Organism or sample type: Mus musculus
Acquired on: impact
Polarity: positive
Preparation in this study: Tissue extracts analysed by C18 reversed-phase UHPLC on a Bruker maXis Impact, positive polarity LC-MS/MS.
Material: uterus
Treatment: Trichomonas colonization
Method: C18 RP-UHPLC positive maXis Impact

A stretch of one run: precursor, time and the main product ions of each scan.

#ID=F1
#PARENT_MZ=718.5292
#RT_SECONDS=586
m/z, I(rel)
95.0853, 5
184.0715, 10
308.2905, 7
577.4315, 4
577.5099, 100
578.5149, 42
579.5168, 10
647.4770, 5
692.7833, 4
715.4998, 4
716.7922, 10
$$$$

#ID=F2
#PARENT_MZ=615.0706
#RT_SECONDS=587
m/z, I(rel)
255.2297, 18
256.2236, 4
283.2596, 26
284.2686, 6
611.9011, 4
612.5449, 10
613.4378, 10
613.5620, 4
615.0709, 100
$$$$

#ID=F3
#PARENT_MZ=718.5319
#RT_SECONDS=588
m/z, I(rel)
184.0713, 12
265.2492, 4
308.2943, 4
577.5115, 100
578.5142, 31
579.5153, 9
647.4714, 6
716.7859, 10
$$$$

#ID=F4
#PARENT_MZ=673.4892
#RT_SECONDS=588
m/z, I(rel)
226.9484, 3
265.9590, 3
335.2125, 10
391.2373, 7
670.4495, 2
671.4763, 7
673.4919, 100
$$$$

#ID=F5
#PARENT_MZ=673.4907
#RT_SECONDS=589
m/z, I(rel)
265.9590, 2
335.2171, 9
336.2229, 3
391.2397, 3
573.4044, 2
671.4707, 3
673.4898, 100
$$$$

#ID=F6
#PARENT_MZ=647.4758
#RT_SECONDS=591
m/z, I(rel)
158.9622, 3
333.2015, 3
335.2159, 11
389.2166, 3
391.2418, 6
392.2464, 3
644.0853, 4
644.4276, 5
644.7678, 4
645.3923, 4
645.4577, 64
647.4766, 100
$$$$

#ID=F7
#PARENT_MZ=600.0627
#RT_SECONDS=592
m/z, I(rel)
226.9489, 13
600.0621, 100
$$$$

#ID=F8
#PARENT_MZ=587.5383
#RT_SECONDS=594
m/z, I(rel)
585.3835, 31
585.4553, 3
585.6193, 2
585.7201, 28
587.5394, 100
$$$$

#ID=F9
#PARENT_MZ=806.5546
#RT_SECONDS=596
m/z, I(rel)
86.0948, 9
146.9805, 78
164.9924, 5
184.0712, 100
185.0756, 5
226.9498, 5
601.5162, 16
602.5101, 8
621.4765, 11
622.4763, 9
623.4922, 45
624.4963, 16
625.4962, 5
745.4573, 12
747.4810, 44
748.4852, 21
749.4915, 6
804.5385, 12
806.5534, 63
$$$$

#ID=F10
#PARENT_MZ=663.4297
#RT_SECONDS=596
m/z, I(rel)
90.9773, 6
158.9622, 12
226.9490, 12
283.2613, 10
311.2928, 9
525.3361, 6
661.4230, 6
661.4951, 5
663.4352, 100
$$$$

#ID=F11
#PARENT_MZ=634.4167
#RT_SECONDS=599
m/z, I(rel)
90.9760, 8
158.9621, 20
226.9488, 59
631.3809, 3
631.6467, 5
634.4178, 100
$$$$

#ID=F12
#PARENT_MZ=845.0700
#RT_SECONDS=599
m/z, I(rel)
117.0904, 2
146.9791, 3
184.0697, 7
226.9480, 2
448.2813, 2
597.4687, 2
721.4664, 5
722.4697, 1
780.5416, 11
781.5383, 5
819.5393, 1
843.5577, 3
845.0694, 100
$$$$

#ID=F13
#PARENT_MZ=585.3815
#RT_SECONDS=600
m/z, I(rel)
107.9657, 12
158.9671, 9
226.9527, 12
582.3591, 10
585.3879, 100
$$$$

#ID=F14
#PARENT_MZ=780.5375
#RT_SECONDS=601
m/z, I(rel)
86.0951, 10
146.9798, 68
164.9898, 5
184.0712, 100
575.4933, 20
576.4965, 9
597.4757, 40
598.4774, 16
599.4790, 4
721.4657, 37
722.4689, 21
780.5388, 61
$$$$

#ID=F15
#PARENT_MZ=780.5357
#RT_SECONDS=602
m/z, I(rel)
86.0950, 7
146.9802, 62
164.9892, 5
184.0708, 100
185.0749, 5
575.4941, 18
576.4935, 8
597.4741, 39
598.4789, 15
599.4854, 6
721.4664, 38
722.4692, 18
780.5380, 57
$$$$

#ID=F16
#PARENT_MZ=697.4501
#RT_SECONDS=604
m/z, I(rel)
184.0728, 7
226.9460, 21
311.2903, 100
312.2921, 27
362.9206, 5
620.5146, 15
621.5037, 6
697.4555, 66
$$$$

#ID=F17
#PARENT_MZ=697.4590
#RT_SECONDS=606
m/z, I(rel)
158.9617, 5
218.9142, 4
226.9483, 20
311.2889, 100
312.2964, 15
697.4537, 72
$$$$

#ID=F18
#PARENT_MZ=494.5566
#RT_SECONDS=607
m/z, I(rel)
90.9755, 5
129.9874, 2
158.9625, 7
184.8860, 2
226.9479, 8
242.2813, 2
270.3099, 2
491.3541, 2
494.5569, 100
$$$$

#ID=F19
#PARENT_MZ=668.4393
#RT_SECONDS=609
m/z, I(rel)
158.9628, 19
226.9478, 39
265.9576, 5
283.2629, 12
284.2600, 4
311.2927, 24
312.2935, 9
668.4387, 100
$$$$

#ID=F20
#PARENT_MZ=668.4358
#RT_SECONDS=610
m/z, I(rel)
90.9726, 5
158.9618, 14
226.9472, 28
283.2571, 9
284.2644, 6
311.2888, 20
312.2903, 4
352.8369, 3
668.4366, 100
$$$$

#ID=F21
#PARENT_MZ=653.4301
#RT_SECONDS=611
m/z, I(rel)
158.9605, 11
226.9494, 28
243.9428, 7
283.2629, 13
297.2736, 13
653.4294, 100
$$$$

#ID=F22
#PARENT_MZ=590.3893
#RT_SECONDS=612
m/z, I(rel)
252.8707, 3
587.4726, 3
587.5364, 31
588.5391, 19
590.3909, 100
$$$$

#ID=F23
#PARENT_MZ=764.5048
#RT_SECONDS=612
m/z, I(rel)
120.9642, 6
164.0050, 17
184.0702, 38
185.0724, 5
226.9458, 12
239.2358, 5
313.2660, 8
603.5114, 6
623.4255, 5
623.4914, 100
624.4974, 53
625.5007, 15
627.5260, 8
723.4748, 8
760.8263, 23
761.1633, 24
761.4941, 12
761.8278, 7
762.4811, 7
$$$$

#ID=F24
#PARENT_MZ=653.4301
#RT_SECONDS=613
m/z, I(rel)
158.9632, 5
226.9485, 10
243.9391, 6
269.2417, 4
283.2592, 10
284.2621, 4
297.2760, 8
653.4288, 100
$$$$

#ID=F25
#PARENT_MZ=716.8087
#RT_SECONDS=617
m/z, I(rel)
184.0700, 21
226.9482, 22
330.8848, 8
497.2708, 8
577.5061, 47
578.5081, 14
716.8005, 100
$$$$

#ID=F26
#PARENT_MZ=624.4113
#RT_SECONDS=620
m/z, I(rel)
539.9945, 11
622.0155, 100
624.4113, 7
$$$$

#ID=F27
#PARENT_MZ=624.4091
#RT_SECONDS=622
m/z, I(rel)
539.9936, 11
622.0155, 100
624.4088, 9
$$$$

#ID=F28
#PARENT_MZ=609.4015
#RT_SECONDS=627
m/z, I(rel)
90.9750, 2
129.9871, 4
158.9623, 4
200.9482, 5
226.9470, 2
255.2254, 1
265.9552, 2
283.2549, 2
609.4005, 100
$$$$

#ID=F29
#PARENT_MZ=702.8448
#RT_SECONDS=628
m/z, I(rel)
90.9739, 6
158.9608, 26
184.0687, 7
226.9121, 5
226.9469, 100
227.9495, 6
265.9622, 4
359.2144, 4
362.9198, 11
699.3994, 5
699.4976, 22
700.3926, 5
700.5113, 15
$$$$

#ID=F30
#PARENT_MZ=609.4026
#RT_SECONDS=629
m/z, I(rel)
129.9863, 3
158.9613, 2
197.9755, 2
265.9609, 4
283.2604, 3
609.4000, 100
$$$$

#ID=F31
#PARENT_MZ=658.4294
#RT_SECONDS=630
m/z, I(rel)
129.9875, 3
158.9655, 5
216.9196, 5
226.9452, 8
252.8683, 4
283.2626, 3
317.1955, 3
320.8595, 3
655.4077, 5
655.4756, 28
655.5564, 3
656.4138, 3
656.4782, 15
658.4319, 100
$$$$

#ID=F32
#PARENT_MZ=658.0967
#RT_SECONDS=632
m/z, I(rel)
158.9596, 6
216.9197, 5
226.9461, 8
283.2588, 11
297.2745, 4
311.2867, 6
320.8518, 5
655.4478, 5
655.4908, 6
658.0974, 100
$$$$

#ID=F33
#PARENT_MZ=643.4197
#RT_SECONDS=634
m/z, I(rel)
158.9593, 9
226.9474, 9
232.8892, 7
255.2273, 22
265.9530, 9
283.2572, 87
284.2587, 20
311.2889, 30
640.5646, 30
641.5845, 19
643.4200, 100
$$$$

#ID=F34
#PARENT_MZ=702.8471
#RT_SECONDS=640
m/z, I(rel)
158.9602, 27
184.0710, 5
226.9471, 100
265.9518, 7
362.9188, 12
430.8994, 5
677.7761, 4
678.1066, 5
$$$$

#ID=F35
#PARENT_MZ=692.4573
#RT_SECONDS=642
m/z, I(rel)
129.9858, 5
158.9607, 11
216.9188, 23
218.9163, 6
226.9468, 38
265.9550, 14
311.2889, 19
692.4517, 100
$$$$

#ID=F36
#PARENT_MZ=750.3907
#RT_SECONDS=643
m/z, I(rel)
709.3635, 100
710.3688, 53
711.3622, 53
712.3643, 20
$$$$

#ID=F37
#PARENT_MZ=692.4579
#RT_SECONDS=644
m/z, I(rel)
90.9752, 5
129.9839, 5
158.9613, 16
216.9183, 21
218.9142, 8
226.9464, 54
265.9573, 5
284.9074, 5
311.2849, 9
312.3015, 6
420.8784, 5
692.4553, 100
$$$$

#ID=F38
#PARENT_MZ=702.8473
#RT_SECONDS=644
m/z, I(rel)
90.9735, 11
158.9608, 26
226.9465, 100
227.9489, 5
265.9577, 11
294.9341, 4
362.9165, 11
430.9029, 6
677.4435, 5
677.7819, 11
678.1163, 5
$$$$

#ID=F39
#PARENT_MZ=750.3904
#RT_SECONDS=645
m/z, I(rel)
709.3650, 100
710.3664, 44
711.3645, 55
712.3640, 17
$$$$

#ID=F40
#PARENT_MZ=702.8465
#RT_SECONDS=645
m/z, I(rel)
158.9614, 27
226.9474, 100
227.9500, 4
265.9564, 8
362.9181, 12
677.4465, 6
677.7735, 7
678.4471, 4
$$$$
